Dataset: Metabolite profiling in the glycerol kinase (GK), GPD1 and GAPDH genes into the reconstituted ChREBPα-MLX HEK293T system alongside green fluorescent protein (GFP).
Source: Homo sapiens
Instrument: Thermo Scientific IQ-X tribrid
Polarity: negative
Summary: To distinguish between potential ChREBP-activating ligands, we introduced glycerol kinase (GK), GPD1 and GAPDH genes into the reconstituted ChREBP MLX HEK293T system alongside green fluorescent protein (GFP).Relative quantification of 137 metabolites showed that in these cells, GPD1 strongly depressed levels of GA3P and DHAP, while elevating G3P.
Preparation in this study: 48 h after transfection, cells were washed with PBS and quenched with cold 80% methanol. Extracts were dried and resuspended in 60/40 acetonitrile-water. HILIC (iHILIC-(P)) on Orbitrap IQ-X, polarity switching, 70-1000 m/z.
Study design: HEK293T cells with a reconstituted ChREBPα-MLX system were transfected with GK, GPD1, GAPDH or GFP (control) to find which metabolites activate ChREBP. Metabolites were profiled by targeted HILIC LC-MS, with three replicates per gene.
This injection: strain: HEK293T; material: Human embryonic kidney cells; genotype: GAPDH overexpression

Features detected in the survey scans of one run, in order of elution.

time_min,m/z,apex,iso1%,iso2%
6.47,84.009,2.6e4,-,-
6.47,318.977,2.5e4,-,-
6.47,247.082,2.5e4,-,-
6.47,189.077,2.5e4,-,-
6.47,273.120,2.4e4,-,-
6.47,170.082,2.2e4,-,-
6.47,184.061,2.1e4,-,-
6.47,122.025,2.1e4,-,-
6.47,170.997,2.1e4,-,-
6.47,253.046,1.8e4,-,-
6.47,115.004,1.8e4,-,-
6.47,304.062,1.7e4,-,-
6.47,83.025,1.7e4,-,-
6.47,113.036,1.6e4,-,-
6.47,187.072,1.6e4,-,-
6.47,99.020,1.5e4,-,-
6.47,126.056,1.4e4,-,-
6.47,185.082,1.4e4,-,-
6.47,229.072,1.3e4,-,-
6.47,261.098,1.1e4,-,-
6.49,196.074,1.2e5,7,34
6.49,163.040,9.7e4,-,-
6.49,187.109,9.1e4,-,-
6.49,98.025,8.7e4,-,-
6.49,165.034,7.2e4,-,-
6.49,114.902,5.8e4,-,-
6.49,191.067,3.5e4,-,-
6.49,208.061,2.9e4,-,-
6.49,141.980,2.5e4,-,-
6.49,182.071,2.5e4,-,-
6.49,148.044,2.4e4,-,-
6.49,116.899,2.3e4,-,-
6.49,219.087,2.1e4,-,-
6.49,124.040,1.3e4,-,-
6.52,146.082,2.0e5,-,-
6.52,341.171,9.3e4,-,-
6.52,164.071,8.1e4,12,-
6.52,354.109,5.7e4,-,-
6.52,325.094,4.8e4,-,-
6.52,369.121,3.8e4,-,-
6.52,188.545,3.7e4,-,-
6.52,362.145,3.7e4,-,-
6.52,284.049,1.1e4,-,-
6.54,229.065,4.2e4,-,-
6.54,211.083,3.2e4,-,-
6.54,228.051,2.4e4,-,-
6.54,250.129,1.7e4,-,-
6.57,399.095,1.5e5,15,-
6.57,177.040,1.3e5,-,-
6.57,131.046,9.8e4,-,-
6.57,166.975,8.5e4,-,-
6.57,222.098,6.3e4,-,-
6.57,73.029,4.2e4,-,-
6.57,203.103,2.7e4,-,-
6.57,160.098,2.7e4,-,-
6.57,114.062,1.1e4,-,-
6.59,199.001,7.1e4,-,-
6.59,398.098,3.6e4,-,-
6.59,164.038,2.9e4,-,-
6.59,95.061,2.2e4,-,-
6.59,206.103,1.4e4,-,-
6.59,151.061,1.3e4,-,-
6.62,211.001,1.6e5,-,-
6.62,250.093,1.0e5,9,-
6.62,191.020,9.7e4,7,-
6.62,261.055,7.6e4,-,-
6.62,159.066,6.9e4,-,-
6.62,271.103,4.3e4,-,-
6.62,163.061,4.1e4,-,-
6.62,111.009,3.3e4,-,-
6.62,236.077,2.2e4,-,-
6.62,366.121,2.1e4,-,-
6.62,369.084,1.8e4,-,-
6.62,172.061,1.7e4,-,-
6.62,236.114,1.7e4,-,-
6.62,393.080,1.6e4,-,-
6.62,381.082,1.3e4,-,-
6.62,273.982,1.2e4,-,-
6.64,290.088,1.2e5,13,-
6.64,216.051,1.1e5,21,-
6.64,354.109,8.1e4,-,-
6.64,617.204,7.5e4,-,-
6.64,170.046,4.2e4,-,-
6.64,145.050,3.8e4,-,-
6.64,470.168,2.9e4,-,-
6.64,156.066,2.2e4,-,-
6.64,207.068,2.0e4,-,-
6.67,370.140,1.9e5,-,-
6.67,98.025,1.1e5,5,-
6.67,498.163,7.6e4,18,-
6.67,85.004,4.4e4,-,-
6.67,445.157,4.2e4,-,-
6.67,285.045,4.1e4,-,-
6.67,143.071,3.6e4,-,-
6.67,135.045,3.4e4,-,-
6.67,96.977,2.7e4,-,-
6.67,127.040,2.5e4,-,-
6.67,144.103,2.2e4,-,-
6.67,497.167,1.9e4,-,-
6.67,279.048,1.8e4,-,-
6.67,117.075,1.6e4,-,-
6.67,279.089,1.5e4,-,-
6.67,395.136,1.3e4,-,-
6.67,189.040,1.3e4,-,-
6.69,320.092,1.4e5,11,-
6.69,140.072,1.1e5,7,-
6.69,126.905,1.0e5,-,-
6.69,321.049,7.5e4,14,-
6.69,230.013,7.1e4,-,-
6.69,116.959,5.2e4,-,-
6.69,202.083,3.4e4,-,-
6.69,201.040,3.0e4,-,-
6.69,281.027,2.1e4,-,-
6.69,279.011,1.7e4,-,-
6.69,233.066,1.7e4,-,-
6.69,99.045,1.5e4,-,-
6.69,251.070,1.3e4,-,-
6.72,200.056,1.6e5,-,-
6.72,174.023,8.4e4,-,-
6.72,140.035,6.1e4,-,-
6.72,253.093,4.9e4,-,-
6.72,369.098,3.5e4,-,-
6.72,191.056,2.7e4,-,-
6.72,248.023,2.5e4,-,-
6.72,399.131,1.6e4,-,-
6.74,175.061,1.2e5,-,-
6.74,161.057,9.1e4,-,-
6.74,289.069,2.6e4,-,-
6.74,199.072,1.2e4,-,-
6.77,173.093,1.2e5,-,-
6.77,208.934,5.1e4,-,-
6.77,172.958,3.3e4,-,-
6.77,194.906,3.2e4,-,-
6.77,140.996,2.9e4,-,-
6.77,96.977,2.7e4,-,-
6.77,210.931,1.9e4,-,-
6.77,116.928,1.9e4,-,-
6.77,170.833,1.7e4,-,-
6.77,259.093,1.7e4,-,-
6.77,172.830,1.3e4,-,-
6.77,327.086,1.2e4,-,-
6.77,123.045,1.2e4,-,-
6.79,161.045,1.4e5,6,-
6.79,231.098,1.3e5,9,-
6.79,115.040,6.3e4,-,-
6.79,267.065,6.1e4,-,-
6.79,166.054,4.5e4,-,-
6.79,275.054,2.9e4,-,-
6.79,117.056,2.9e4,-,-
6.79,223.025,2.6e4,-,-
6.79,194.046,2.3e4,-,-
6.79,318.042,1.9e4,-,-
6.79,206.075,1.9e4,-,-
6.79,170.997,1.7e4,-,-
6.79,205.035,1.6e4,-,-
6.79,330.061,1.5e4,-,-
6.79,358.125,1.4e4,-,-
6.79,193.035,1.2e4,-,-
6.79,168.836,1.2e4,-,-
6.82,293.081,1.7e5,12,5
6.82,275.088,5.9e4,11,-
6.82,203.056,5.9e4,-,-
6.82,399.095,5.6e4,-,-
6.82,217.083,3.7e4,-,-
6.82,264.054,3.5e4,-,-
6.82,281.081,3.5e4,-,-
6.82,160.842,3.2e4,-,-
6.82,486.109,3.1e4,-,-
6.82,162.839,2.8e4,-,-
6.82,197.808,2.6e4,-,-
6.82,162.023,2.6e4,-,-
6.82,206.049,2.5e4,-,-
6.82,229.083,2.2e4,-,-
6.82,187.072,2.0e4,-,-
6.82,195.811,1.9e4,-,-
6.82,443.121,1.7e4,-,-
6.82,199.805,1.5e4,-,-
6.82,377.002,1.4e4,-,-
6.82,214.072,1.4e4,-,-
6.85,369.121,4.2e4,12,-
6.85,195.055,2.2e4,-,-
6.85,299.025,1.7e4,-,-
6.85,281.027,1.7e4,-,-
6.85,470.114,1.3e4,-,-
6.85,368.124,1.1e4,-,-
6.85,116.900,1.1e4,-,-
6.87,407.080,6.5e4,-,-
6.87,258.062,1.6e4,-,-
6.90,572.080,4.2e4,17,-
6.90,245.078,2.2e4,-,-
6.90,164.000,1.4e4,-,-
6.92,874.095,1.4e5,24,36
6.92,125.007,1.3e5,-,-
6.92,271.004,1.1e5,-,-
6.92,286.978,8.4e4,5,13
6.92,106.981,2.9e4,-,-
6.92,537.007,2.8e4,11,23
6.92,521.033,2.6e4,-,-
6.92,81.953,2.4e4,-,-
6.92,335.095,1.5e4,-,-
